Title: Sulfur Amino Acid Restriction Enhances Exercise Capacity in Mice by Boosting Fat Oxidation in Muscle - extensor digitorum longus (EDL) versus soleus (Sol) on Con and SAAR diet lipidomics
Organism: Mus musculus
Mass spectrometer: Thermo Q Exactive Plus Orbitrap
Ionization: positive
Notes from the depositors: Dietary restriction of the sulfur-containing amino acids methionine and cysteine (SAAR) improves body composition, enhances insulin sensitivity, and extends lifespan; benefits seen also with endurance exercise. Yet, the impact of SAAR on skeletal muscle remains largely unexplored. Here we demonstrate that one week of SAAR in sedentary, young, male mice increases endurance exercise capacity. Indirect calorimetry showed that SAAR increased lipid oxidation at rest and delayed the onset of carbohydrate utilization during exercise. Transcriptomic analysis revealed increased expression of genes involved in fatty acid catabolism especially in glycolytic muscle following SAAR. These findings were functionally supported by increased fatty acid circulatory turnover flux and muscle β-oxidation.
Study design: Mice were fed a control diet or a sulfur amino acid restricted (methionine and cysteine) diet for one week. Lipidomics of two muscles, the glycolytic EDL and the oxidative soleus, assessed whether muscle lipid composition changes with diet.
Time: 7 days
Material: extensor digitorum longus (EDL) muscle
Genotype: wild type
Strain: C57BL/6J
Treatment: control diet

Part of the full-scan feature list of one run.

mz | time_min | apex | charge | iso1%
874.310 | 15.54 | 4.6e5 | - | -
640.587 | 15.54 | 4.3e5 | - | -
614.554 | 15.54 | 3.8e5 | - | -
774.708 | 15.56 | 2.7e6 | 1 | 56
772.729 | 15.56 | 1.8e6 | 1 | 63
784.728 | 15.56 | 1.5e6 | 1 | 60
758.713 | 15.56 | 1.4e6 | 1 | 56
802.740 | 15.56 | 1.3e6 | 1 | 72
746.677 | 15.56 | 1.3e6 | 1 | 47
759.672 | 15.56 | 1.3e6 | 1 | 48
730.682 | 15.56 | 7.8e5 | 1 | 50
667.612 | 15.56 | 7.1e5 | - | -
786.745 | 15.56 | 6.6e5 | 1 | 60
818.734 | 15.56 | 6.5e5 | - | -
797.687 | 15.56 | 5.3e5 | - | -
743.677 | 15.56 | 5.0e5 | - | -
384.325 | 15.56 | 4.2e5 | - | -
667.661 | 15.56 | 4.1e5 | - | -
758.650 | 15.56 | 4.1e5 | - | -
740.703 | 15.56 | 4.0e5 | - | -
729.706 | 15.56 | 3.8e5 | - | -
769.759 | 15.56 | 3.6e5 | - | -
742.719 | 15.56 | 3.2e5 | - | -
800.556 | 15.58 | 2.0e6 | 1 | 52
501.322 | 15.58 | 1.3e6 | 1 | 35
658.541 | 15.58 | 8.3e5 | 1 | 52
818.567 | 15.58 | 6.6e5 | 1 | 45
938.761 | 15.58 | 6.2e5 | 1 | 64
946.770 | 15.58 | 5.2e5 | - | -
790.536 | 15.58 | 3.6e5 | - | -
596.525 | 15.58 | 3.2e5 | - | -
864.646 | 15.60 | 1.8e6 | 1 | 53
532.439 | 15.60 | 1.2e6 | - | -
841.651 | 15.60 | 9.0e5 | - | -
515.413 | 15.60 | 7.5e5 | - | -
772.584 | 15.63 | 2.9e6 | 1 | 53
772.620 | 15.63 | 1.0e6 | - | -
825.682 | 15.63 | 5.3e5 | - | -
809.566 | 15.65 | 1.3e6 | - | -
687.440 | 15.65 | 1.1e6 | - | -
